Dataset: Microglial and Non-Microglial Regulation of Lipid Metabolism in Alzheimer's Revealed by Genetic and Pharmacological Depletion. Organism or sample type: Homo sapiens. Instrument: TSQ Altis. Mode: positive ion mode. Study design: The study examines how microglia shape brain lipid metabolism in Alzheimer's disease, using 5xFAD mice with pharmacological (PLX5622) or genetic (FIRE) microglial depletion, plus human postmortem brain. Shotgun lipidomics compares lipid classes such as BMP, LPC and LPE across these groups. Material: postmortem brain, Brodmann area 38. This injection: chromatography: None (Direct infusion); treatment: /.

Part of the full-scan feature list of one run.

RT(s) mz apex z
2 205.9 1.1e6 -
2 405.3 9.6e5 -
2 561.4 9.6e5 1
2 296.1 9.5e5 -
2 560.5 5.7e5 -
2 355.1 4.5e5 -
2 447.2 4.4e5 1
2 252.1 4.3e5 -
2 297.1 4.1e5 -
2 474.2 2.4e5 -
2 318.2 1.8e5 -
2 456.5 1.1e5 -
2 213.0 1.3e6 -
2 211.1 1.3e6 -
2 293.1 1.1e6 -
2 383.1 9.8e5 1
2 537.3 7.7e5 1
2 507.3 7.5e5 1
2 578.3 7.0e5 -
2 212.0 6.4e5 -
2 359.1 5.3e5 -
2 358.2 5.2e5 -
2 468.1 4.6e5 -
2 294.0 4.3e5 -
2 393.3 3.8e5 -
2 367.1 3.3e5 -
2 516.4 3.3e5 -
2 272.1 2.8e5 -
2 394.2 2.6e5 -
2 467.3 1.5e5 -
2 434.3 9.3e4 -
3 284.0 3.8e6 -
3 369.2 2.3e6 1
3 265.1 1.2e6 -
3 243.0 9.5e5 -
3 216.0 7.1e5 -
3 215.1 6.8e5 -
3 345.2 5.7e5 1
3 459.3 4.7e5 -
3 427.2 4.6e5 -
3 426.3 4.1e5 -
3 402.2 3.7e5 -
3 543.3 3.7e5 -
3 244.0 3.3e5 -
3 544.2 3.2e5 -
3 527.3 3.0e5 -
3 302.1 2.8e5 -
3 440.1 2.5e5 -
3 493.3 2.3e5 -
3 398.3 2.3e5 -
3 482.3 1.8e5 -
3 492.5 1.5e5 -
3 399.2 1.5e5 -
3 386.1 1.2e5 -
4 295.1 2.1e6 -
4 599.3 1.4e6 -
4 251.0 1.1e6 -
4 460.2 8.1e5 1
4 395.3 6.7e5 -
4 502.3 6.7e5 1
4 533.4 6.5e5 -
4 419.2 5.9e5 1
4 534.3 5.4e5 -
4 357.1 5.2e5 -
4 232.0 5.1e5 -
4 501.4 3.0e5 -
4 331.1 3.0e5 -
4 437.2 2.9e5 -
4 532.5 1.7e5 -
4 258.1 1.3e5 -
5 337.0 6.2e6 1
5 589.4 2.0e6 1
5 309.1 1.6e6 1
5 586.5 1.5e6 1
5 585.5 1.3e6 -
5 457.2 1.3e6 1
5 496.3 1.2e6 1
5 584.4 1.2e6 -
5 283.1 1.1e6 -
5 588.2 8.6e5 -
5 218.0 7.9e5 -
5 400.2 6.0e5 -
5 588.7 5.9e5 -
5 320.1 4.2e5 -
5 247.0 4.1e5 -
5 319.2 3.9e5 -
5 414.2 3.8e5 1
5 240.1 3.8e5 -
5 351.2 3.7e5 -
5 583.5 3.5e5 -
5 401.2 3.0e5 -
5 390.1 2.8e5 -
5 526.3 2.0e5 -
5 282.2 2.0e5 -
5 525.4 1.7e5 -
5 521.2 1.7e5 -
5 336.2 1.4e5 -
5 435.3 1.2e5 -
6 304.2 1.6e6 -
6 368.3 1.6e6 -
6 396.2 1.3e6 -
6 221.0 1.0e6 1
6 563.4 6.5e5 -
6 441.4 5.1e5 1
6 323.1 5.0e5 -
6 495.2 4.0e5 -
6 515.2 4.0e5 1
6 452.1 3.9e5 -
6 248.1 3.1e5 -
6 540.3 3.0e5 1
6 494.4 2.5e5 -
6 556.2 2.2e5 -
6 277.1 1.8e6 1
6 275.1 1.5e6 1
6 421.2 9.8e5 1
6 546.3 9.1e5 -
6 223.1 8.8e5 1
6 274.1 8.4e5 -
6 579.4 6.1e5 -
6 291.1 5.7e5 -
6 517.4 4.7e5 -
6 393.1 4.6e5 -
6 315.1 4.2e5 1
6 313.1 4.2e5 -
6 580.2 4.0e5 -
6 329.1 4.0e5 -
6 328.2 3.9e5 -
6 480.3 3.8e5 -
6 518.2 3.6e5 -
6 508.2 3.5e5 -
6 355.1 3.5e5 -
6 596.4 3.4e5 1
6 453.2 3.2e5 -
6 481.2 3.1e5 -
6 354.1 3.0e5 -
6 550.2 2.9e5 1
6 371.2 2.9e5 -
6 581.0 2.7e5 -
6 372.2 2.4e5 -
6 549.4 2.3e5 -
6 487.4 2.2e5 -
6 290.1 2.1e5 -
6 488.2 1.3e5 -
6 373.1 1.1e5 -
7 279.1 2.1e7 -
7 349.1 4.7e6 -
7 273.1 1.5e6 -
7 347.1 1.3e6 -
7 348.2 1.2e6 -
7 303.2 6.8e5 -
7 433.3 6.8e5 -
7 207.1 6.7e5 -
7 504.3 6.2e5 1
7 545.4 5.2e5 -
7 434.2 4.9e5 -
7 362.2 4.9e5 -
7 375.2 4.7e5 -
7 478.2 4.1e5 1
7 565.2 3.6e5 -
7 405.2 2.9e5 -
7 403.5 2.8e5 -
7 566.3 2.7e5 -
7 529.6 2.6e5 -
7 460.1 2.6e5 -
7 503.4 2.6e5 -
7 592.0 2.6e5 -
7 491.2 2.1e5 -
7 432.5 1.7e5 -
7 374.0 1.6e5 -
7 593.4 1.3e5 -
7 477.5 1.2e5 -
8 305.1 2.7e6 1
8 270.2 2.0e6 -
8 271.1 1.2e6 1
8 419.2 5.9e5 -
8 397.2 5.9e5 -
8 363.2 5.8e5 -
8 529.3 5.7e5 -
8 450.2 3.8e5 -
8 530.2 3.6e5 -
8 430.2 3.5e5 -
8 394.2 3.3e5 -
8 594.4 3.1e5 -
8 200.2 3.0e5 -
8 317.2 2.8e5 -
8 537.3 2.6e5 -
8 451.2 2.6e5 -
8 395.2 2.4e5 -
8 536.4 1.8e5 -
8 548.3 1.6e5 -
8 556.4 1.6e5 -
8 230.1 1.4e5 -
8 318.1 1.3e5 -
8 346.1 1.1e5 -
9 365.1 2.3e7 1
9 293.1 3.2e6 1
9 368.3 2.7e6 -
9 295.1 1.6e6 1
9 369.3 1.3e6 -
9 589.4 1.0e6 -
9 485.3 6.5e5 -
9 559.3 6.2e5 -
9 333.2 5.9e5 -
9 401.4 4.7e5 -
9 437.3 4.1e5 -
9 486.2 3.8e5 -
9 364.3 3.5e5 -
9 436.3 3.3e5 -
9 438.2 3.0e5 -
9 558.4 2.6e5 -
9 539.8 2.6e5 1
9 511.3 2.0e5 -
9 569.4 2.0e5 -
9 512.2 1.5e5 -
9 574.4 9.7e4 -
10 321.1 3.0e6 -
10 239.0 2.6e6 -
10 319.1 1.5e6 1
10 237.1 1.3e6 -
10 441.2 8.5e5 -
10 404.2 7.8e5 -
10 355.1 7.7e5 -
10 439.4 7.1e5 -
10 380.2 6.0e5 -
10 515.2 5.5e5 1
10 514.4 4.9e5 -
10 238.0 4.4e5 -
10 440.2 4.3e5 -
10 381.1 3.8e5 -
10 482.2 3.6e5 1
10 552.3 3.2e5 -
10 553.3 2.4e5 -
10 572.2 2.2e5 -
10 564.4 2.0e5 -
10 280.1 1.1e7 1
10 402.2 1.3e6 1
10 339.1 1.2e6 1
10 496.3 1.0e6 1
10 221.1 9.5e5 -
10 211.0 5.6e5 -
10 459.2 2.6e5 -
10 586.2 2.4e5 -
10 383.2 2.3e5 -
10 595.0 2.3e5 -
10 417.2 1.9e5 1
10 499.2 1.5e5 1
10 543.0 1.5e5 -
11 283.1 1.2e6 -
11 255.0 9.8e5 -
11 347.1 7.6e5 -
11 348.1 7.5e5 -
11 465.2 5.7e5 1
11 463.4 5.5e5 -
11 346.2 5.2e5 -
11 520.2 4.7e5 -
11 519.3 4.6e5 -
11 489.3 4.3e5 1
11 396.2 4.2e5 -
11 254.2 4.2e5 -
11 554.3 3.7e5 -
11 362.2 3.6e5 -
11 312.3 3.0e5 -
11 398.3 2.9e5 -
11 581.5 2.8e5 -
11 313.2 2.7e5 1
11 397.2 2.7e5 -
11 218.1 2.3e5 -
11 399.2 1.6e5 -
11 557.6 1.2e5 -
11 599.6 9.8e4 -
12 229.1 3.3e6 -
12 243.0 1.1e6 -
12 265.2 1.1e6 1
12 595.4 1.0e6 -
12 448.2 9.4e5 1
12 424.4 9.1e5 -
12 227.1 7.5e5 -
12 302.1 7.5e5 1
12 228.0 7.3e5 -
12 549.3 7.1e5 -
12 351.1 5.9e5 1
12 494.2 4.5e5 1
12 493.4 3.5e5 -
12 331.1 2.0e5 -
12 426.2 1.4e5 -
13 257.0 1.3e6 -
13 214.2 9.2e5 -
13 561.3 8.3e5 1
13 391.3 6.9e5 1
13 423.2 6.8e5 -
13 328.1 6.2e5 -
13 537.3 5.3e5 1
13 296.0 4.4e5 -
13 430.2 3.6e5 -
13 429.3 3.2e5 -
13 341.3 2.7e5 -
13 467.3 2.7e5 -
13 595.8 2.5e5 -
13 468.2 2.5e5 -
13 422.4 2.3e5 -
13 318.1 1.6e5 -
13 224.0 1.4e5 -
13 469.2 1.4e5 -
13 342.1 1.4e5 -
13 538.1 1.2e5 -
14 393.2 8.2e5 -
14 345.1 7.0e5 -
14 475.2 5.8e5 1
14 439.2 4.7e5 1
14 550.3 4.6e5 -
14 256.2 4.3e5 -
14 215.0 3.9e5 -
14 598.9 3.8e5 -
14 394.2 3.8e5 1
14 598.2 2.8e5 -
14 317.1 2.8e5 -
14 551.4 2.7e5 -
14 411.3 2.3e5 1
14 238.0 1.9e5 -
14 274.1 1.3e5 -
14 527.9 1.3e5 -
14 284.0 3.8e6 -
14 285.0 1.4e6 -
14 281.1 9.8e5 -
14 246.1 8.8e5 -
14 443.2 5.8e5 1
14 371.2 5.3e5 1
14 247.0 5.2e5 1
14 323.1 5.1e5 -
14 507.3 4.9e5 1
14 470.1 3.1e5 1
14 569.3 2.2e5 1
14 415.2 2.2e5 1
14 568.4 2.2e5 -
14 591.3 1.9e5 -
14 386.1 1.5e5 -
14 385.4 1.4e5 -
14 294.1 9.3e4 -
15 366.1 6.3e6 1
15 298.2 1.8e6 -
15 311.1 9.4e5 1
15 520.3 8.7e5 1
15 348.2 8.1e5 -
15 506.2 5.8e5 -
15 218.1 4.8e5 -
15 407.2 4.3e5 1
15 231.0 3.8e5 -
15 581.0 3.3e5 -
15 596.3 2.4e5 -
15 542.3 2.4e5 1
15 370.3 2.4e5 -
15 258.1 2.4e5 -
15 438.4 2.2e5 -
15 441.3 1.8e5 1
16 273.1 1.5e6 -
16 339.1 1.3e6 1
16 277.1 9.1e5 1
16 448.4 7.9e5 -
16 254.0 6.2e5 -
16 234.1 6.1e5 -
16 449.3 6.1e5 1
16 255.0 6.0e5 -
16 490.3 5.8e5 1
16 599.3 4.3e5 -
16 383.2 3.1e5 1
16 536.3 2.3e5 -
16 212.0 2.2e5 -
16 567.2 2.1e5 -
16 535.5 1.5e5 1
16 384.1 1.2e5 -
16 358.0 1.1e5 1
17 335.1 2.2e6 1
17 305.1 1.8e6 -
17 423.2 9.7e5 1
17 334.1 9.4e5 -
17 421.3 9.1e5 -
17 422.3 8.7e5 -
17 293.1 5.2e5 -
17 560.3 5.1e5 -
17 526.2 3.0e5 1
17 409.2 3.0e5 -
17 292.1 2.9e5 -
17 361.2 2.8e5 -
17 222.1 2.4e5 -
17 525.4 2.3e5 -
17 291.2 2.2e5 -
17 344.1 2.0e5 -
17 482.3 1.9e5 -
17 483.2 1.7e5 -
17 588.8 1.5e5 -
17 420.2 1.5e5 -
17 555.4 1.0e5 -
18 249.1 2.2e6 -
18 332.2 2.1e6 1
18 299.1 1.2e6 1
18 289.1 1.0e6 -
18 379.2 8.5e5 -
18 250.0 8.3e5 -
18 503.3 7.6e5 -
18 251.1 6.3e5 -
